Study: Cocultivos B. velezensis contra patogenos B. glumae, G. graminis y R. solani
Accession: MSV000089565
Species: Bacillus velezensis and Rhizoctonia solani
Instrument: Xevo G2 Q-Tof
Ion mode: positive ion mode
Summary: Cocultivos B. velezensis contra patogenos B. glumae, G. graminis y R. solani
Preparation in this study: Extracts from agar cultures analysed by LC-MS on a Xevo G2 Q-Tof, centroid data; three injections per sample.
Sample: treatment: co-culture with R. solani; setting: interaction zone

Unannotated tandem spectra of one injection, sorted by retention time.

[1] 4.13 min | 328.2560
```text
[80.9787, 25],
[81.0733, 32],
[95.0530, 27],
[97.1000, 28],
[121.0301, 26],
[141.0549, 107],
[141.9630, 24],
[145.0990, 41],
[155.9550, 29],
[156.0838, 38],
[158.0187, 25],
[167.0867, 24],
[177.9712, 34],
[198.9364, 93],
[199.9357, 28],
[209.8784, 999],
[210.8844, 44],
[226.9201, 84],
[227.8900, 328],
[228.8794, 33],
[228.8955, 58],
[229.9594, 40],
[231.9481, 34],
[240.2410, 61],
[241.2297, 28],
[245.9018, 189],
[250.9028, 39],
[283.0443, 28]
```

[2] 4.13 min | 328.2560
```text
[70.0732, 46],
[95.0897, 83],
[99.0504, 99],
[99.0825, 51],
[106.0545, 57],
[116.0606, 37],
[125.0584, 64],
[125.0695, 83],
[128.0638, 81],
[141.0682, 38],
[141.9667, 51],
[149.0294, 44],
[155.9564, 37],
[167.0848, 67],
[167.9243, 40],
[172.1207, 38],
[199.9503, 44],
[209.8802, 999],
[210.8760, 252],
[211.8716, 139],
[212.8825, 71],
[216.9500, 60],
[217.0505, 37],
[227.8881, 340],
[228.8852, 72],
[231.9531, 38],
[240.2372, 99],
[284.1432, 50]
```

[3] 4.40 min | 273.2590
```text
[71.0878, 108],
[85.1049, 33],
[87.0582, 47],
[91.0587, 46],
[93.0734, 70],
[95.0536, 33],
[95.0873, 33],
[105.0746, 121],
[107.9953, 141],
[118.0684, 35],
[119.0094, 39],
[132.9084, 95],
[133.1045, 33],
[143.0766, 61],
[146.0857, 39],
[150.9158, 96],
[151.9655, 34],
[153.0780, 37],
[174.0960, 41],
[186.2327, 79],
[189.0750, 33],
[210.9383, 34],
[212.2309, 38],
[212.2471, 101],
[230.2559, 999],
[231.2496, 289],
[237.9473, 61],
[255.2460, 100]
```

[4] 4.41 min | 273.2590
```text
[71.0861, 99],
[79.0591, 41],
[83.0916, 41],
[87.0588, 35],
[91.0563, 35],
[93.0682, 40],
[97.9694, 37],
[115.0541, 114],
[117.0715, 37],
[130.9117, 37],
[131.0938, 37],
[131.9153, 148],
[132.9053, 229],
[141.9191, 38],
[148.9283, 93],
[150.9168, 75],
[173.9389, 37],
[188.0181, 37],
[191.9567, 38],
[212.2421, 151],
[212.2549, 61],
[213.2424, 43],
[213.2560, 43],
[215.0906, 64],
[230.2539, 999],
[231.2566, 114],
[256.2386, 49],
[256.2602, 43]
```

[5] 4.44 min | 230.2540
```text
[95.0551, 117],
[105.0338, 149],
[108.0171, 31],
[108.0297, 66],
[110.0330, 60],
[110.0803, 90],
[115.9139, 39],
[117.0714, 43],
[123.0511, 86],
[128.0677, 44],
[132.0492, 31],
[133.0392, 31],
[133.0703, 36],
[140.0596, 67],
[140.1397, 47],
[144.9100, 41],
[151.0422, 999],
[152.0443, 167],
[152.0710, 33],
[153.0489, 36],
[166.9279, 64],
[171.9758, 36],
[178.0654, 31],
[181.0800, 69],
[185.1467, 43],
[186.0874, 33],
[192.8813, 33]
```

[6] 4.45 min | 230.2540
```text
[65.0432, 27],
[77.0419, 333],
[78.0459, 30],
[91.0565, 26],
[93.0312, 45],
[94.0422, 26],
[95.0530, 451],
[96.0583, 102],
[105.0366, 304],
[106.0390, 28],
[108.0223, 387],
[109.0391, 74],
[109.1110, 33],
[117.0757, 26],
[123.0546, 44],
[127.0607, 37],
[129.0658, 93],
[132.0659, 28],
[132.9070, 54],
[139.0602, 33],
[145.0888, 28],
[150.9157, 37],
[151.0431, 999],
[152.0435, 123],
[153.0465, 34],
[168.0617, 35],
[185.0216, 102],
[215.0981, 29]
```

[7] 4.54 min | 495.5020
```text
[86.0646, 14],
[107.0881, 11],
[112.0808, 8],
[122.1006, 9],
[126.0974, 12],
[137.0199, 8],
[140.1143, 41],
[155.0732, 8],
[167.0835, 8],
[175.1102, 7],
[187.0899, 11],
[196.9518, 9],
[205.0621, 9],
[212.2444, 35],
[216.0993, 10],
[224.2445, 12],
[230.2461, 14],
[236.2388, 19],
[238.2595, 11],
[264.2382, 13],
[266.2520, 141],
[268.2732, 20],
[284.2648, 38],
[292.8126, 7],
[325.2781, 11],
[337.9725, 8],
[432.2825, 9],
[495.4989, 999]
```

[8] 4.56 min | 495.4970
```text
[70.0720, 32],
[79.0581, 27],
[82.0807, 12],
[86.0579, 43],
[97.1025, 12],
[112.0797, 16],
[114.0939, 24],
[121.1082, 14],
[140.1090, 24],
[141.1134, 35],
[155.0924, 14],
[184.0578, 14],
[197.1363, 16],
[204.9975, 12],
[211.1168, 15],
[212.2395, 111],
[213.2459, 24],
[224.9955, 19],
[241.2360, 36],
[246.0834, 12],
[266.2534, 51],
[267.2498, 18],
[268.2843, 12],
[276.9114, 17],
[365.3564, 18],
[397.8537, 12],
[423.3073, 40],
[495.4997, 999]
```

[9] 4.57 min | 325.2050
```text
[79.0578, 74],
[85.0522, 53],
[88.0745, 81],
[95.0911, 79],
[97.9550, 58],
[98.9719, 44],
[98.9807, 49],
[99.9777, 46],
[105.0646, 63],
[112.9595, 60],
[113.9654, 61],
[115.9675, 68],
[128.9910, 47],
[139.9610, 81],
[148.0963, 65],
[149.1023, 195],
[169.9540, 44],
[188.0767, 46],
[199.9382, 51],
[205.8849, 60],
[207.8995, 44],
[209.8802, 999],
[210.8790, 89],
[227.8917, 564],
[228.8831, 47],
[228.9846, 100],
[245.9023, 110],
[325.2023, 58]
```

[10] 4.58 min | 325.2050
```text
[77.0400, 114],
[79.0587, 38],
[93.0666, 38],
[97.9056, 47],
[98.9828, 129],
[100.0503, 60],
[100.9387, 49],
[103.0627, 80],
[115.9714, 55],
[125.0454, 50],
[129.0827, 70],
[140.0079, 40],
[143.0910, 47],
[144.8666, 109],
[149.0255, 40],
[151.1201, 54],
[168.0892, 40],
[172.8645, 49],
[175.1174, 44],
[200.9078, 42],
[209.8794, 999],
[210.8753, 44],
[217.8977, 44],
[227.8899, 427],
[228.8858, 57],
[229.9669, 94],
[271.9623, 40],
[311.3120, 77]
```

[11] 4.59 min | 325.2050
```text
[72.0846, 42],
[74.9417, 40],
[81.0681, 40],
[97.9705, 37],
[98.9673, 43],
[100.9730, 37],
[111.0497, 40],
[137.0591, 36],
[139.9688, 42],
[140.0029, 54],
[143.1259, 37],
[145.0689, 73],
[153.0253, 47],
[153.0755, 42],
[167.0766, 47],
[169.9261, 37],
[174.9097, 81],
[180.9243, 36],
[207.8354, 36],
[207.8796, 140],
[209.8800, 999],
[225.8766, 43],
[227.8899, 387],
[229.9600, 37],
[231.9556, 124],
[245.9633, 42],
[263.9118, 36],
[282.0518, 39]
```

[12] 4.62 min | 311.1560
```text
[69.0766, 67],
[71.0869, 56],
[93.0745, 51],
[95.0909, 112],
[116.0647, 62],
[129.0568, 51],
[129.0755, 76],
[131.0880, 62],
[135.8725, 54],
[140.9850, 54],
[143.1161, 87],
[157.9728, 58],
[161.1002, 51],
[167.0917, 60],
[167.9245, 51],
[192.8726, 132],
[194.8704, 51],
[209.8813, 999],
[210.8857, 674],
[211.8777, 700],
[226.9327, 65],
[227.8912, 435],
[228.8906, 252],
[229.8931, 91],
[241.1629, 105],
[252.9212, 69],
[257.0449, 56],
[258.7160, 54]
```

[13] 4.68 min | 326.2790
```text
[58.0693, 72],
[81.0723, 42],
[82.0579, 210],
[87.0450, 95],
[91.0522, 49],
[98.9576, 40],
[99.0472, 47],
[102.0955, 63],
[121.0729, 40],
[124.0347, 114],
[126.0559, 42],
[131.8960, 112],
[143.0710, 47],
[145.0611, 42],
[155.9648, 44],
[187.0818, 51],
[209.1638, 75],
[209.8761, 999],
[210.8785, 101],
[225.8976, 114],
[227.8920, 656],
[228.8896, 135],
[230.2548, 52],
[245.8898, 73],
[245.9039, 159],
[253.1987, 44],
[280.1430, 56],
[298.2765, 44]
```

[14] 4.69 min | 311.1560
```text
[110.9613, 57],
[120.9604, 55],
[126.0501, 52],
[132.9084, 59],
[135.0786, 62],
[143.1087, 133],
[153.0594, 66],
[165.8784, 130],
[182.0117, 59],
[182.1139, 52],
[198.9386, 66],
[209.8819, 999],
[210.8832, 851],
[211.8778, 290],
[212.8765, 109],
[215.1466, 64],
[227.8895, 197],
[228.8924, 187],
[230.9023, 55],
[230.9963, 55],
[236.2465, 434],
[248.9035, 66],
[252.0948, 69],
[278.9068, 62],
[282.1412, 59],
[289.2392, 76],
[296.3033, 62]
```

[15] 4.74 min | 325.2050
```text
[73.0301, 59],
[79.0564, 44],
[85.0659, 42],
[88.0281, 64],
[99.9579, 46],
[100.0793, 41],
[105.0723, 43],
[105.0791, 85],
[107.0830, 49],
[115.0531, 41],
[115.0814, 49],
[116.0286, 64],
[116.0542, 41],
[140.0078, 124],
[155.0690, 46],
[155.9581, 150],
[165.0654, 104],
[166.9709, 68],
[180.0836, 160],
[183.0894, 77],
[207.8803, 88],
[209.8802, 999],
[216.9434, 42],
[225.9036, 41],
[227.8893, 649],
[230.2574, 52],
[253.1445, 42],
[267.9635, 68]
```

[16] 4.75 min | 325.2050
```text
[79.0528, 48],
[97.1042, 34],
[98.9688, 34],
[98.9774, 46],
[108.0879, 43],
[115.0551, 34],
[117.0724, 37],
[142.0011, 36],
[156.0493, 40],
[159.0001, 36],
[163.0307, 34],
[164.0417, 54],
[170.0988, 34],
[178.0679, 66],
[184.9660, 45],
[187.9558, 37],
[196.9917, 78],
[199.1147, 36],
[200.9286, 36],
[209.8770, 999],
[210.7882, 57],
[210.8896, 37],
[210.9009, 64],
[227.8872, 402],
[239.1031, 106],
[245.8973, 212],
[246.8996, 69],
[268.2355, 40]
```

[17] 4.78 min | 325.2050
```text
[117.0746, 26],
[123.0565, 20],
[125.0133, 23],
[133.0695, 21],
[139.9575, 41],
[151.9107, 20],
[152.0706, 20],
[174.0871, 27],
[186.2242, 21],
[191.0778, 26],
[195.1196, 21],
[198.9436, 27],
[203.0901, 20],
[207.8783, 24],
[209.0083, 23],
[209.8758, 845],
[209.9956, 22],
[210.8810, 130],
[212.1440, 23],
[221.0703, 21],
[225.9008, 94],
[227.8884, 234],
[236.2154, 50],
[244.9477, 21],
[245.8997, 47],
[246.8903, 28],
[253.1396, 22],
[325.2030, 999]
```

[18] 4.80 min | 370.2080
```text
[91.0583, 553],
[95.0877, 104],
[105.0781, 228],
[128.0659, 97],
[129.0720, 181],
[130.0720, 177],
[132.0829, 383],
[141.0772, 82],
[143.0883, 182],
[153.0557, 176],
[154.0723, 143],
[155.0910, 79],
[167.0858, 159],
[172.8677, 95],
[178.0839, 200],
[180.0908, 95],
[181.0942, 139],
[181.1099, 79],
[182.1032, 125],
[183.1166, 247],
[193.1076, 173],
[194.1049, 116],
[195.1113, 266],
[210.1326, 999],
[228.1432, 207],
[256.1405, 108],
[287.8567, 100],
[296.1628, 82]
```

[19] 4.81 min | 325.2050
```text
[135.0306, 27],
[139.0704, 23],
[151.0414, 19],
[174.8595, 21],
[180.9277, 19],
[186.2203, 20],
[194.0973, 28],
[208.0882, 32],
[209.8777, 610],
[210.1445, 23],
[210.8792, 124],
[211.1444, 21],
[212.9429, 19],
[216.9570, 23],
[217.8443, 29],
[219.1029, 26],
[220.8709, 92],
[227.8859, 451],
[228.8979, 43],
[231.0849, 19],
[232.0812, 20],
[245.8932, 19],
[245.9063, 65],
[253.1490, 42],
[255.1097, 150],
[271.1441, 39],
[319.0030, 50],
[325.2031, 999]
```

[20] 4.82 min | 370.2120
```text
[79.0573, 69],
[81.0751, 67],
[91.0577, 999],
[105.0726, 151],
[109.1033, 100],
[117.0599, 105],
[123.1190, 69],
[129.0777, 71],
[132.0846, 196],
[141.0747, 95],
[154.0744, 87],
[155.0899, 105],
[168.0893, 168],
[178.0758, 73],
[178.0875, 91],
[179.0889, 76],
[180.0840, 185],
[183.1225, 69],
[193.1049, 90],
[194.0988, 104],
[195.1042, 144],
[208.1112, 102],
[210.1369, 676],
[211.1330, 91],
[228.1397, 245],
[256.1323, 88],
[270.8515, 87],
[287.8632, 99]
```

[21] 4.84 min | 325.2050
```text
[73.0670, 37],
[81.0746, 52],
[86.0661, 94],
[95.0737, 37],
[105.0813, 37],
[106.0740, 37],
[110.0605, 37],
[124.0433, 49],
[128.0721, 85],
[129.0752, 46],
[141.0660, 127],
[151.9188, 44],
[163.0524, 39],
[167.9967, 76],
[169.9848, 39],
[170.1111, 39],
[176.1276, 39],
[185.9767, 44],
[187.1647, 49],
[207.1087, 39],
[209.8781, 999],
[210.8792, 90],
[211.8866, 42],
[227.8883, 493],
[228.8871, 41],
[245.9090, 85],
[249.1536, 62],
[253.1448, 129]
```

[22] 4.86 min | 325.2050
```text
[67.0541, 147],
[91.0535, 40],
[95.0918, 33],
[101.0660, 52],
[105.0779, 37],
[107.0862, 37],
[109.1034, 33],
[133.9770, 55],
[134.0242, 57],
[140.0334, 44],
[155.0919, 36],
[155.9971, 35],
[159.0850, 45],
[167.0689, 64],
[171.1247, 45],
[173.0521, 80],
[200.0761, 36],
[205.1049, 37],
[207.8901, 36],
[209.1279, 36],
[209.8772, 999],
[210.8783, 264],
[211.0798, 81],
[227.8891, 354],
[238.9058, 51],
[245.8920, 61],
[253.1426, 76],
[325.2068, 386]
```

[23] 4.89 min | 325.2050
```text
[81.0737, 33],
[88.0187, 140],
[91.0590, 90],
[91.9590, 36],
[101.0649, 41],
[112.9856, 110],
[113.0620, 35],
[115.0672, 32],
[119.0881, 33],
[123.1249, 32],
[164.0627, 42],
[165.0686, 37],
[180.9224, 33],
[185.0978, 54],
[209.1143, 50],
[209.8781, 999],
[210.8802, 188],
[217.0338, 46],
[226.9000, 35],
[227.8855, 900],
[228.1043, 48],
[231.9617, 33],
[235.1984, 45],
[238.1466, 42],
[245.9003, 54],
[248.0884, 77],
[253.0947, 61],
[289.1949, 35]
```

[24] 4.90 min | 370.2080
```text
[91.0594, 913],
[103.0613, 69],
[105.0739, 328],
[116.0565, 130],
[125.0307, 114],
[130.0733, 99],
[132.0868, 822],
[133.0887, 109],
[141.0748, 268],
[142.0791, 107],
[155.0885, 140],
[165.0764, 85],
[167.0742, 73],
[168.0838, 677],
[169.1046, 114],
[170.1208, 174],
[178.0821, 321],
[180.0862, 223],
[181.0895, 105],
[183.1213, 370],
[193.1076, 147],
[194.1061, 119],
[195.1108, 256],
[210.1337, 999],
[211.1332, 258],
[228.1417, 675],
[238.1334, 230],
[256.1382, 422]
```

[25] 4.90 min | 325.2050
```text
[73.0673, 54],
[79.0532, 42],
[80.0460, 39],
[87.0424, 52],
[91.0495, 54],
[99.0446, 54],
[103.0587, 65],
[106.0491, 41],
[114.0583, 49],
[126.0596, 46],
[132.0625, 49],
[137.0693, 42],
[140.0511, 47],
[147.0573, 39],
[148.1181, 56],
[156.1053, 41],
[173.9696, 74],
[198.9389, 77],
[204.8910, 119],
[207.8902, 118],
[209.8796, 999],
[210.8754, 39],
[213.1167, 69],
[216.0378, 39],
[225.8910, 57],
[227.8901, 460],
[263.9079, 59],
[268.9915, 47]
```

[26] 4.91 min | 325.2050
```text
[73.0716, 58],
[81.0765, 50],
[83.0581, 60],
[87.0481, 135],
[95.1248, 54],
[100.9779, 52],
[120.0836, 46],
[122.0279, 110],
[123.0328, 54],
[128.0673, 54],
[129.0736, 92],
[134.9080, 48],
[135.0417, 73],
[147.0584, 48],
[157.9722, 46],
[168.0540, 56],
[170.1149, 133],
[192.8768, 71],
[195.0871, 48],
[196.1201, 50],
[198.9342, 87],
[209.8779, 999],
[210.8779, 58],
[225.8806, 420],
[227.8899, 866],
[238.1116, 50],
[240.0412, 48],
[245.9012, 131]
```

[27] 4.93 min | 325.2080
```text
[79.0526, 53],
[93.0691, 28],
[133.1046, 63],
[139.9546, 43],
[141.0969, 34],
[141.9784, 30],
[150.0157, 41],
[159.0307, 36],
[165.0629, 32],
[167.0686, 36],
[168.0670, 36],
[190.9369, 84],
[195.0868, 30],
[196.0659, 41],
[201.1704, 28],
[202.1270, 30],
[209.8786, 999],
[210.8748, 131],
[223.9884, 29],
[227.8889, 422],
[235.1306, 29],
[243.1548, 37],
[245.9071, 69],
[247.1546, 37],
[252.1075, 30],
[263.2863, 49],
[277.0475, 30],
[285.1515, 32]
```

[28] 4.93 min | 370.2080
```text
[83.0885, 94],
[91.0586, 387],
[105.0729, 136],
[106.0823, 123],
[117.0634, 200],
[129.0743, 219],
[132.0830, 585],
[141.0745, 749],
[144.0919, 253],
[154.0793, 249],
[155.0902, 482],
[167.0757, 148],
[168.0869, 350],
[169.1010, 108],
[178.0829, 637],
[179.0796, 101],
[180.0901, 125],
[181.0894, 122],
[182.0992, 125],
[183.1183, 149],
[193.1091, 231],
[195.1122, 289],
[196.1110, 96],
[210.1339, 894],
[211.1361, 166],
[228.1452, 999],
[238.1313, 182],
[287.8543, 120]
```

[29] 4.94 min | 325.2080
```text
[55.0581, 46],
[71.9311, 35],
[95.0909, 38],
[100.9573, 36],
[101.0619, 73],
[105.0743, 34],
[115.0606, 42],
[115.0777, 172],
[117.0777, 35],
[122.0265, 69],
[123.0810, 69],
[128.0679, 53],
[133.9109, 46],
[134.0130, 34],
[150.0273, 34],
[150.9139, 39],
[167.9628, 49],
[168.0478, 39],
[172.8671, 34],
[182.0820, 42],
[207.8818, 113],
[209.8823, 999],
[210.8743, 42],
[227.8943, 438],
[228.8857, 73],
[245.8993, 66],
[313.1021, 41],
[325.2051, 91]
```

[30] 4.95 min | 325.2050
```text
[84.9644, 33],
[98.0298, 32],
[106.0574, 41],
[115.0785, 67],
[115.0876, 85],
[122.0856, 63],
[140.0326, 39],
[141.9546, 40],
[157.9709, 43],
[164.1014, 62],
[167.0651, 34],
[167.9314, 30],
[179.0850, 37],
[198.9400, 82],
[207.8877, 91],
[209.8815, 999],
[209.9271, 33],
[210.8797, 190],
[212.1556, 33],
[216.9529, 33],
[226.9308, 34],
[227.8912, 221],
[240.1053, 32],
[245.8956, 65],
[247.9063, 32],
[253.1482, 94],
[278.2093, 43],
[325.2074, 94]
```

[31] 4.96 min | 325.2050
```text
[69.0690, 34],
[73.0705, 59],
[81.0706, 30],
[88.0427, 52],
[91.0574, 38],
[95.0510, 47],
[101.0610, 45],
[107.0764, 32],
[107.0924, 88],
[115.0758, 87],
[121.1046, 64],
[122.0303, 133],
[157.9570, 38],
[168.0315, 43],
[169.1035, 42],
[184.0752, 38],
[207.1220, 38],
[207.8847, 33],
[209.8787, 999],
[210.8812, 62],
[224.0754, 32],
[225.8763, 34],
[227.8908, 499],
[228.8813, 35],
[246.8968, 44],
[253.1415, 33],
[261.9029, 35],
[325.2056, 104]
```

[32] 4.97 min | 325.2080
```text
[128.0703, 30],
[135.0506, 24],
[139.9567, 28],
[150.9171, 29],
[156.0844, 28],
[158.0948, 60],
[160.0866, 23],
[161.1006, 28],
[172.8626, 81],
[179.1556, 25],
[207.8844, 87],
[208.8741, 47],
[209.8793, 999],
[210.8755, 145],
[211.8876, 26],
[216.9361, 23],
[224.1450, 29],
[225.1976, 23],
[225.8727, 26],
[227.8888, 355],
[227.9155, 24],
[236.1720, 23],
[245.8987, 50],
[251.9125, 28],
[256.0943, 39],
[277.7944, 32],
[283.2810, 32],
[325.2101, 44]
```

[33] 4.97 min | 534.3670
```text
[91.0559, 56],
[117.1002, 92],
[137.0734, 501],
[157.1050, 59],
[176.0867, 37],
[194.0437, 111],
[232.1159, 33],
[246.1009, 33],
[246.1409, 38],
[267.1222, 38],
[290.1187, 83],
[303.1098, 62],
[308.1325, 115],
[312.1606, 45],
[340.1612, 86],
[392.2775, 40],
[393.0977, 41],
[393.6525, 35],
[404.7798, 34],
[407.2732, 33],
[420.2639, 35],
[420.2997, 134],
[421.2901, 59],
[422.1526, 58],
[432.4721, 50],
[453.3803, 34],
[481.7082, 66],
[534.3627, 999]
```

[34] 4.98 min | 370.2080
```text
[84.0458, 121],
[91.0562, 801],
[92.0638, 159],
[95.0893, 385],
[103.0496, 171],
[105.0722, 515],
[116.0288, 155],
[118.0651, 151],
[124.0774, 287],
[128.0639, 221],
[129.0748, 176],
[132.0836, 999],
[133.0886, 176],
[141.0735, 337],
[143.0909, 141],
[152.0594, 121],
[167.0755, 135],
[168.0914, 364],
[170.1135, 141],
[178.0832, 347],
[181.0953, 244],
[183.1208, 349],
[193.1059, 182],
[195.1101, 378],
[210.1313, 752],
[211.1359, 183],
[228.1460, 807],
[256.1345, 186]
```

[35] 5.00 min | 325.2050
```text
[91.0565, 26],
[95.0875, 62],
[97.1042, 28],
[101.0617, 33],
[115.0732, 130],
[118.9455, 27],
[119.0486, 35],
[122.0256, 37],
[149.9655, 33],
[167.9160, 28],
[174.0640, 29],
[186.9417, 27],
[189.1337, 27],
[192.8745, 84],
[204.1307, 28],
[207.8788, 29],
[209.8780, 999],
[219.1752, 29],
[225.8947, 40],
[227.8912, 272],
[228.8219, 33],
[228.8884, 43],
[228.9086, 52],
[245.8950, 54],
[253.1373, 33],
[254.1698, 33],
[283.1927, 46],
[325.2044, 216]
```

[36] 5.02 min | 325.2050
```text
[60.0513, 46],
[78.0097, 40],
[97.0880, 37],
[106.0563, 80],
[115.0815, 36],
[124.0292, 49],
[135.1068, 37],
[139.9547, 36],
[141.0807, 109],
[144.0793, 45],
[144.0999, 37],
[156.9550, 37],
[169.1096, 39],
[181.8985, 109],
[182.9326, 37],
[192.8628, 52],
[195.1089, 45],
[207.8754, 104],
[209.8799, 999],
[227.8861, 507],
[240.1136, 36],
[245.9037, 36],
[255.1236, 94],
[271.0762, 39],
[281.0475, 42],
[298.1634, 40],
[310.2516, 40],
[325.2047, 367]
```

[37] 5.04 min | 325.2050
```text
[117.0730, 28],
[122.0574, 28],
[132.0922, 30],
[135.1252, 26],
[141.0695, 26],
[148.0973, 30],
[149.0596, 26],
[149.9071, 48],
[151.0804, 26],
[152.0656, 29],
[155.0919, 28],
[163.0444, 31],
[207.8848, 30],
[209.8792, 999],
[209.9488, 53],
[210.8759, 171],
[222.1302, 31],
[226.9340, 28],
[227.8881, 526],
[228.8847, 36],
[228.8991, 31],
[233.1570, 29],
[243.9082, 28],
[245.8972, 117],
[254.2474, 30],
[263.9093, 30],
[264.9063, 32],
[283.0417, 35]
```

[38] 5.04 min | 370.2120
```text
[81.0740, 207],
[91.0573, 999],
[92.0615, 124],
[99.0830, 239],
[104.9956, 256],
[105.0720, 285],
[107.0892, 183],
[127.0582, 117],
[129.0755, 351],
[130.0798, 117],
[132.0838, 687],
[139.9507, 173],
[141.0724, 660],
[143.0881, 236],
[154.0773, 234],
[167.0752, 180],
[168.0957, 234],
[169.1085, 173],
[178.0824, 575],
[181.0934, 329],
[183.1228, 119],
[194.1010, 214],
[195.1128, 197],
[210.1319, 906],
[228.1439, 784],
[256.1400, 261],
[269.8456, 127],
[370.2115, 166]
```

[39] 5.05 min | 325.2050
```text
[67.0570, 34],
[88.0419, 79],
[93.0668, 35],
[93.0791, 39],
[95.0900, 91],
[107.0831, 35],
[109.0963, 63],
[115.0804, 196],
[121.1066, 32],
[129.0710, 54],
[144.0531, 32],
[150.1134, 32],
[151.0609, 32],
[151.9081, 69],
[151.9217, 42],
[156.0995, 57],
[167.0519, 53],
[177.0747, 32],
[198.9404, 66],
[209.8779, 999],
[210.1415, 37],
[210.8871, 70],
[211.1140, 47],
[225.8853, 94],
[227.8915, 742],
[237.1670, 94],
[245.8960, 121],
[280.2423, 39]
```

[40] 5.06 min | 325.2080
```text
[60.0483, 32],
[65.0391, 35],
[81.0350, 32],
[81.0721, 73],
[95.0537, 33],
[106.9881, 56],
[115.0811, 58],
[124.1323, 36],
[135.1077, 36],
[139.9565, 36],
[152.1074, 42],
[183.0661, 33],
[190.0955, 39],
[192.8680, 40],
[193.9047, 36],
[198.9397, 65],
[207.8900, 92],
[208.0835, 56],
[209.8789, 999],
[210.8785, 68],
[225.8926, 35],
[227.8917, 305],
[244.2550, 39],
[245.8942, 35],
[245.9066, 101],
[268.9192, 37],
[282.0255, 35],
[284.0471, 43]
```

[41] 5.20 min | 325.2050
```text
[67.0582, 33],
[77.0425, 26],
[88.0441, 27],
[95.0874, 61],
[105.0667, 30],
[106.0548, 41],
[107.0893, 23],
[127.0628, 27],
[145.1006, 22],
[152.0675, 22],
[156.0819, 25],
[164.0215, 31],
[168.0972, 60],
[190.1290, 23],
[192.8874, 22],
[207.0617, 29],
[207.8818, 61],
[209.8800, 999],
[210.8747, 117],
[210.8976, 26],
[214.1516, 23],
[227.8794, 66],
[227.8915, 160],
[233.1130, 26],
[237.1210, 22],
[254.1573, 22],
[258.1195, 22],
[325.2023, 22]
```

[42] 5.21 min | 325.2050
```text
[83.0905, 71],
[91.0534, 111],
[107.0901, 65],
[115.0794, 83],
[123.1218, 90],
[141.0662, 168],
[151.9146, 66],
[170.9278, 37],
[185.9678, 65],
[207.8707, 41],
[207.8905, 105],
[209.8756, 999],
[210.8837, 37],
[211.9427, 58],
[216.8391, 56],
[216.9470, 41],
[227.8397, 43],
[227.8914, 562],
[228.8823, 97],
[243.9074, 59],
[245.9049, 41],
[246.9032, 43],
[250.9785, 53],
[252.9590, 40],
[253.1455, 40],
[254.2458, 49],
[255.0235, 56],
[325.2076, 348]
```

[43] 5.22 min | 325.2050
```text
[107.9057, 32],
[115.0782, 31],
[133.9072, 31],
[152.0596, 30],
[157.0900, 101],
[158.8852, 43],
[161.0852, 30],
[169.0645, 30],
[177.0663, 30],
[186.2215, 57],
[191.0148, 32],
[209.8780, 958],
[210.8844, 61],
[211.7975, 31],
[217.0913, 34],
[227.8914, 703],
[228.8917, 99],
[244.8770, 32],
[245.9020, 101],
[246.9032, 30],
[250.9015, 43],
[250.9759, 61],
[253.1466, 232],
[268.2250, 31],
[270.0978, 34],
[281.3539, 37],
[286.0643, 35],
[325.2048, 999]
```

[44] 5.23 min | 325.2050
```text
[81.0713, 61],
[82.0433, 36],
[82.0700, 26],
[91.0579, 65],
[98.9868, 77],
[106.0500, 81],
[125.0911, 26],
[135.1260, 37],
[141.0943, 30],
[160.1282, 40],
[161.1356, 35],
[171.0822, 40],
[206.9977, 35],
[207.8864, 84],
[209.8794, 744],
[210.8800, 78],
[215.0400, 62],
[225.8893, 30],
[227.0862, 27],
[227.8890, 407],
[228.1039, 33],
[245.8949, 52],
[250.9867, 66],
[252.9756, 30],
[253.1424, 182],
[270.0313, 32],
[307.2057, 30],
[325.2075, 999]
```

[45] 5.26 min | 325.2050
```text
[67.0577, 12],
[79.0652, 16],
[91.0607, 13],
[96.0457, 51],
[97.9629, 12],
[111.0637, 12],
[131.0889, 17],
[133.0650, 14],
[141.1498, 13],
[152.0720, 13],
[178.0496, 13],
[180.0487, 13],
[181.9241, 14],
[182.0912, 14],
[183.0393, 20],
[197.1025, 17],
[209.8781, 311],
[210.8717, 12],
[212.1646, 14],
[216.0404, 13],
[227.8923, 144],
[229.9697, 13],
[245.8998, 70],
[252.9529, 23],
[253.1454, 68],
[263.9201, 13],
[269.2043, 13],
[325.2061, 999]
```

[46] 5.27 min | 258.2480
```text
[128.0557, 68],
[129.0777, 112],
[140.0475, 89],
[140.9643, 61],
[148.0719, 93],
[156.9802, 58],
[166.0628, 51],
[184.0867, 133],
[187.2323, 58],
[198.9296, 121],
[212.2441, 696],
[213.2481, 135],
[230.2528, 999],
[231.2509, 133],
[231.2610, 119],
[232.1004, 79],
[240.0952, 56],
[240.2356, 574],
[241.2424, 142],
[242.1078, 68],
[242.2453, 58],
[258.2456, 61]
```

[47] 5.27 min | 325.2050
```text
[91.0567, 11],
[109.1032, 12],
[127.8894, 16],
[128.9492, 12],
[133.1074, 16],
[133.9195, 14],
[140.0092, 13],
[142.0901, 12],
[144.0949, 13],
[145.1102, 13],
[147.0836, 13],
[159.0772, 14],
[181.0580, 11],
[192.1039, 11],
[192.8643, 21],
[192.8829, 12],
[198.9409, 14],
[207.8824, 11],
[209.8780, 267],
[221.0905, 15],
[225.9073, 20],
[227.8798, 12],
[227.8918, 41],
[253.1659, 12],
[254.1513, 32],
[265.1821, 14],
[290.8324, 28],
[325.2046, 999]
```

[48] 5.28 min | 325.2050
```text
[53.0417, 21],
[67.0597, 16],
[79.0529, 31],
[81.0746, 15],
[137.0638, 16],
[151.9082, 52],
[152.0758, 17],
[164.0140, 16],
[167.0857, 16],
[167.0956, 16],
[168.1824, 16],
[172.1314, 17],
[192.8746, 17],
[192.8954, 15],
[193.1110, 18],
[198.9425, 22],
[207.8806, 34],
[209.8778, 435],
[210.8870, 37],
[226.9417, 24],
[227.8895, 152],
[228.8990, 15],
[229.8284, 29],
[245.1023, 16],
[245.9015, 128],
[250.9887, 16],
[253.1476, 52],
[325.2067, 999]
```

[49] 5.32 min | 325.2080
```text
[77.0488, 37],
[81.0395, 37],
[91.0573, 39],
[92.0591, 34],
[116.0569, 36],
[131.0962, 36],
[134.1012, 73],
[136.0229, 96],
[140.1537, 43],
[147.1166, 36],
[152.0656, 37],
[164.0167, 100],
[175.1228, 74],
[186.2276, 37],
[196.1405, 36],
[207.8757, 42],
[207.8828, 37],
[207.8932, 37],
[209.8804, 999],
[209.9377, 119],
[210.8730, 103],
[214.2166, 45],
[215.0917, 40],
[227.8906, 574],
[245.9034, 83],
[253.1408, 56],
[265.0699, 37],
[320.0377, 65]
```

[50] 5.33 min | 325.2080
```text
[73.0667, 48],
[77.0457, 41],
[83.0928, 59],
[94.0302, 39],
[95.0919, 94],
[97.0113, 46],
[97.0368, 44],
[103.0544, 39],
[109.0107, 44],
[110.0633, 44],
[116.0640, 41],
[123.8724, 41],
[131.0873, 67],
[139.1196, 43],
[155.9581, 39],
[164.0053, 41],
[170.1135, 103],
[184.9987, 59],
[192.8867, 153],
[207.8778, 138],
[209.8782, 999],
[210.8792, 263],
[216.9484, 73],
[225.8886, 48],
[227.8891, 628],
[233.1124, 41],
[245.9018, 199],
[325.2097, 422]
```

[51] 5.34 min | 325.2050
```text
[70.0640, 53],
[81.0766, 58],
[91.0567, 81],
[98.0652, 122],
[112.0415, 62],
[127.0630, 85],
[135.0364, 58],
[139.9589, 120],
[145.0574, 67],
[161.0706, 55],
[169.1010, 62],
[174.0741, 136],
[183.0142, 81],
[192.8789, 62],
[196.0183, 81],
[196.1275, 55],
[197.1321, 78],
[207.8789, 281],
[209.8774, 946],
[210.1263, 64],
[210.8812, 154],
[212.1081, 69],
[227.8894, 503],
[228.8794, 292],
[242.1967, 124],
[245.9028, 74],
[253.1456, 129],
[325.2072, 999]
```
